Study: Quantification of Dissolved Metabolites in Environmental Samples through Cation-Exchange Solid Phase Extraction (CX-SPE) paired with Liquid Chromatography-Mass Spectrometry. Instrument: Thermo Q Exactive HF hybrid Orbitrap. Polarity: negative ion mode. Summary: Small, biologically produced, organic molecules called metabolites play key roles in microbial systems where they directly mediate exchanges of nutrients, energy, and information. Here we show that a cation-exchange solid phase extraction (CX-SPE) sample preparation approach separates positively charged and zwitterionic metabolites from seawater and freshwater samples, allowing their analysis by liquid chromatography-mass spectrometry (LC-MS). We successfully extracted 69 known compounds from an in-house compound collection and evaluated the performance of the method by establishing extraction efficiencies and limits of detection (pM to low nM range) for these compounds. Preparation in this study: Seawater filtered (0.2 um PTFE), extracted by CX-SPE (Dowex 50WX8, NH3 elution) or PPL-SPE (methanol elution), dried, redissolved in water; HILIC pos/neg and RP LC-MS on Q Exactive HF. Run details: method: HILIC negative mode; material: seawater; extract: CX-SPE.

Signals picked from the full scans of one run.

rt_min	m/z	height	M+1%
1.87	152.035	2.7e5	-
1.87	170.027	1.0e5	-
1.87	212.017	9.1e4	-
1.87	207.012	7.1e4	-
1.87	214.145	5.9e4	-
1.87	188.939	5.8e4	-
1.87	229.976	5.0e4	-
1.88	185.064	1.8e5	-
1.88	228.089	8.3e4	-
1.88	107.049	5.4e4	-
1.88	191.057	5.1e4	-
1.88	181.051	4.0e4	-
1.88	110.939	3.9e4	-
1.90	191.071	1.7e5	-
1.90	154.947	1.3e5	-
1.90	68.995	1.2e5	-
1.90	228.161	1.2e5	-
1.90	165.030	8.3e4	-
1.90	189.030	7.4e4	-
1.90	386.183	4.3e4	-
1.90	231.008	4.1e4	-
1.91	200.986	2.5e5	-
1.91	204.973	1.8e5	-
1.91	183.012	1.8e5	-
1.91	123.044	6.3e4	-
1.91	206.970	6.2e4	-
1.91	179.071	6.0e4	-
1.91	215.010	4.2e4	-
1.91	265.157	4.1e4	-
1.93	139.021	2.0e5	-
1.93	154.087	1.9e5	-
1.93	211.007	1.3e5	-
1.93	164.071	4.7e4	-
1.94	184.007	2.5e5	-
1.94	146.024	1.5e5	-
1.94	227.184	7.9e4	-
1.94	125.096	4.4e4	-
1.96	155.071	1.2e5	-
1.96	283.985	6.2e4	-
1.96	142.099	5.2e4	-
